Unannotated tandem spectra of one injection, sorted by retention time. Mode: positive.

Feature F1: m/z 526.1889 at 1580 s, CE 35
# MAJOR (>15%)
188.028, 300.141, 350.232, 364.127, 375.940, 392.041, 400.724, 421.405, 483.356, 490.237, 507.917
# MINOR (<15%)
233.247, 333.838, 345.940, 349.165, 379.299, 413.228, 437.236, 438.188, 446.349, 484.010, 509.504

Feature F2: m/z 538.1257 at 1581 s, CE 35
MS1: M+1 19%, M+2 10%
# MAJOR (>15%)
334.079, 409.067
# MINOR (<15%)
231.012, 306.110, 317.128, 391.172, 463.121, 520.147

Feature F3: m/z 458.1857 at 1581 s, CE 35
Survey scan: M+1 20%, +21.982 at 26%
# MAJOR (>15%)
162.930, 320.893, 338.328, 339.022, 440.149
# MINOR (<15%)
144.928, 228.822, 246.182, 259.037, 260.912, 302.876, 319.162, 320.104, 326.236, 329.306, 337.133, 377.087, 393.178, 404.398, 422.893, 439.122, 440.979

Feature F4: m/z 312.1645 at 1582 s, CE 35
# MAJOR (>15%)
279.009, 295.943, 296.793
# MINOR (<15%)
135.079, 150.924, 152.016, 192.064, 201.151, 232.938, 234.070, 251.192, 261.017, 266.199, 268.009, 269.040, 270.023, 271.165, 273.156, 285.150, 286.013, 300.023, 304.899

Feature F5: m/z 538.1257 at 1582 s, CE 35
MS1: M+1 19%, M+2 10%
# MAJOR (>15%)
334.084, 335.017, 335.993, 410.088, 411.018
# MINOR (<15%)
181.119, 230.963, 232.092, 233.126, 306.116, 307.214, 308.153, 318.097, 319.025, 409.083, 465.218, 521.183, 522.177

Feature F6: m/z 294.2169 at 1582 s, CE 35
# MAJOR (>15%)
220.089, 277.206
# MINOR (<15%)
206.011, 237.207, 249.202, 276.141

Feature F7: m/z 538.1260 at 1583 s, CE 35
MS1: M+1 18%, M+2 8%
# MAJOR (>15%)
334.005, 409.064
# MINOR (<15%)
230.999, 306.014, 317.118, 520.107

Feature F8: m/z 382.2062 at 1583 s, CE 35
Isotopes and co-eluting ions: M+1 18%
# MAJOR (>15%)
132.071, 137.179, 148.957, 166.891, 213.018, 220.181, 293.056, 364.062, 365.097
# MINOR (<15%)
131.021, 170.046, 214.167, 229.120, 235.041, 253.106, 264.770, 291.997, 305.710, 328.884, 371.208, 372.681, 373.421

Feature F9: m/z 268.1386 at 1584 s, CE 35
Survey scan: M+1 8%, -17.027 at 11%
# MAJOR (>15%)
88.956, 135.994, 151.081, 169.919, 222.052, 232.873, 250.076, 250.938
# MINOR (<15%)
143.150, 150.023, 180.116, 182.232, 194.123, 207.971, 215.108, 223.067, 224.093, 231.968, 240.027, 248.966, 252.819, 258.721

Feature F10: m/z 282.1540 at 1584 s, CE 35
# MAJOR (>15%)
228.962, 246.872
# MINOR (<15%)
85.031, 121.058, 144.932, 162.853, 171.032, 180.021, 193.018, 199.979, 207.887, 210.912, 219.995, 228.281, 236.053, 241.108, 246.086, 254.147, 263.159, 264.214, 265.270, 265.925

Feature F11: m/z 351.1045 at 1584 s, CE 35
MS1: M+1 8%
# MAJOR (>15%)
147.139, 147.985, 188.083, 189.114, 208.916, 219.082, 253.078, 255.927, 277.142, 289.207, 305.146, 307.133, 315.180, 333.171, 336.969, 342.051
# MINOR (<15%)
130.068, 135.053, 176.178, 263.147, 269.181, 291.206

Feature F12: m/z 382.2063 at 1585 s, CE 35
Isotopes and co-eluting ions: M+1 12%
# MAJOR (>15%)
148.997, 166.959, 213.123, 214.022, 292.825, 311.095, 346.783, 364.208, 372.676
# MINOR (<15%)
130.934, 132.161, 169.002, 202.978, 219.071, 220.087, 251.858, 266.259, 274.921, 329.077, 363.233, 365.216, 373.340

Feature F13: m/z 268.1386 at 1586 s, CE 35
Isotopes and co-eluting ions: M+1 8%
# MAJOR (>15%)
88.914, 135.983, 222.130, 232.229, 232.869, 250.074, 250.925
# MINOR (<15%)
150.003, 151.035, 169.965, 178.028, 182.121, 187.194, 194.118, 197.055, 208.080, 209.114, 209.971, 226.955, 244.978, 248.734, 252.063

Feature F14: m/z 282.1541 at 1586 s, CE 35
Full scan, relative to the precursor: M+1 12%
# MAJOR (>15%)
228.903
# MINOR (<15%)
84.972, 109.099, 150.905, 162.972, 179.941, 191.080, 192.919, 199.248, 200.037, 201.014, 204.004, 208.095, 210.985, 247.033, 252.004, 264.049, 265.075, 266.078, 273.003

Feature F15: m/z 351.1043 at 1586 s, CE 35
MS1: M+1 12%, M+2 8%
# MAJOR (>15%)
166.031, 176.199, 186.978, 188.112, 189.009, 209.130, 219.114, 249.234, 253.114, 261.235, 270.228, 273.064, 296.321, 301.240, 305.016, 307.240, 309.257, 315.053, 323.236, 332.233, 333.290, 334.146

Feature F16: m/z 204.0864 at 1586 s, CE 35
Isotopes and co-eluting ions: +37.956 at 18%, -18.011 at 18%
# MAJOR (>15%)
59.947, 113.894, 126.021, 143.943, 144.997, 155.988, 157.993, 162.930, 168.082, 180.974, 186.045
# MINOR (<15%)
83.923, 84.958, 95.981, 97.985, 127.023, 132.858, 138.015, 149.969, 162.019, 176.054, 187.010

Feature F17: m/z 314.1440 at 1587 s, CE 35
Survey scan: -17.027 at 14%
# MAJOR (>15%)
135.013, 152.004, 296.100, 296.804
# MINOR (<15%)
129.940, 134.146, 136.042, 182.026, 249.819, 260.726, 270.140, 271.151, 278.258, 278.935, 300.272, 304.892, 305.799

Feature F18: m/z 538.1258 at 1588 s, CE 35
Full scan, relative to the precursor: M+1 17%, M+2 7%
# MAJOR (>15%)
334.079, 335.018, 336.132, 410.263, 411.073
# MINOR (<15%)
181.139, 231.063, 232.025, 233.132, 306.093, 307.299, 308.165, 318.183, 319.200, 393.257, 409.049, 465.196, 477.192, 521.195, 522.184

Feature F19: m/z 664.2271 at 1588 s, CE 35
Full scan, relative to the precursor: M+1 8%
# MAJOR (>15%)
211.035, 228.909, 255.092, 265.100, 307.015, 315.336, 323.119, 365.245, 436.820, 438.047, 438.912, 454.436, 455.090, 460.482, 496.496, 530.570, 542.010, 592.810, 596.934, 627.718, 628.637, 645.952

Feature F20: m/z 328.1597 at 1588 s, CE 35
# MAJOR (>15%)
148.932, 310.117, 310.845
# MINOR (<15%)
112.959, 120.978, 130.877, 166.037, 182.017, 213.075, 214.932, 237.728, 250.822, 252.043, 265.238, 268.076, 268.982, 284.302, 285.167, 287.024, 293.150, 309.336, 319.161

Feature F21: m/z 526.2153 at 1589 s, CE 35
# MAJOR (>15%)
202.081, 300.282, 350.232, 364.210, 394.237, 397.370, 507.854
# MINOR (<15%)
184.183, 261.021, 271.085, 318.093, 325.046, 328.052, 340.350, 345.972, 349.252, 441.173, 451.543, 464.048, 472.392, 482.039, 490.273

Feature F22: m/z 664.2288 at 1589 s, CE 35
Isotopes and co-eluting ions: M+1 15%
# MAJOR (>15%)
211.149, 254.917, 264.870, 307.017, 364.778, 438.512, 454.851, 460.548, 496.139, 628.435, 629.095
# MINOR (<15%)
286.932, 324.385, 365.384, 382.201, 401.384, 456.888, 470.286, 495.179, 513.817, 514.702, 627.326

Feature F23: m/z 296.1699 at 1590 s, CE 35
# MAJOR (>15%)
209.991, 260.153, 278.135, 279.263
# MINOR (<15%)
112.010, 131.955, 138.977, 140.089, 193.075, 206.176, 220.258, 221.142, 236.127, 242.172, 250.134, 251.066, 252.246, 255.173, 261.246, 265.087, 268.053, 273.739

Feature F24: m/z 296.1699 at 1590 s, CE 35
# MAJOR (>15%)
100.884, 118.943, 136.040, 180.006, 261.866, 263.026, 280.166, 281.019
# MINOR (<15%)
168.008, 179.005, 231.115, 238.090, 245.126, 248.996, 252.252, 253.263, 254.255, 256.888, 270.162, 275.790, 282.341, 289.125

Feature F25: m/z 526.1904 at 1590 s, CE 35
# MAJOR (>15%)
188.083, 202.099, 300.234, 349.762, 350.423, 364.165, 430.268, 446.139, 508.075, 509.064
# MINOR (<15%)
190.142, 263.031, 273.151, 327.778, 345.767, 359.359, 376.781, 379.211, 393.183, 409.166, 413.131, 472.059

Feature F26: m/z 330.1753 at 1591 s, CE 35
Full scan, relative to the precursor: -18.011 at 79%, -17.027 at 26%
# MAJOR (>15%)
150.995, 167.994, 178.083, 312.364, 313.142, 320.898
# MINOR (<15%)
116.080, 130.133, 150.030, 166.074, 176.035, 191.012, 233.061, 241.082, 258.814, 268.174, 284.079, 285.003, 286.102, 294.299, 295.090, 311.736

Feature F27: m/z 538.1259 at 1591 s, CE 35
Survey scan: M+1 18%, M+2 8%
# MAJOR (>15%)
334.071, 335.035, 409.087, 410.069
# MINOR (<15%)
231.008, 232.083, 306.099, 307.138, 317.084, 318.163, 520.232, 521.161

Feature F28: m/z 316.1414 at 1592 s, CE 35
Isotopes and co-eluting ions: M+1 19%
# MAJOR (>15%)
263.015, 298.111, 298.974
# MINOR (<15%)
107.876, 136.026, 154.103, 197.060, 203.110, 227.063, 234.072, 235.163, 251.179, 254.253, 255.188, 256.230, 267.775, 269.953, 270.991, 277.811, 280.214, 280.937, 307.345

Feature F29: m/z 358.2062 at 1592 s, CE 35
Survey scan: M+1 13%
# MAJOR (>15%)
150.927, 312.948
# MINOR (<15%)
133.061, 196.064, 280.200, 312.188, 326.105, 340.216, 349.222, 349.891

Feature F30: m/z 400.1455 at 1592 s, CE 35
# MAJOR (>15%)
135.942, 268.197
# MINOR (<15%)
118.934, 238.261, 326.238, 381.102, 382.149

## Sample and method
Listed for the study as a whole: Petroselinum crispum, blank sample
Mass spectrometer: LTQ-FT (Thermo Fisher Scientific)
Sample: treatment: greenhouse grown; tissue: shoot; cultivar: Paramount
Data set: LC-MS analysis of parsley
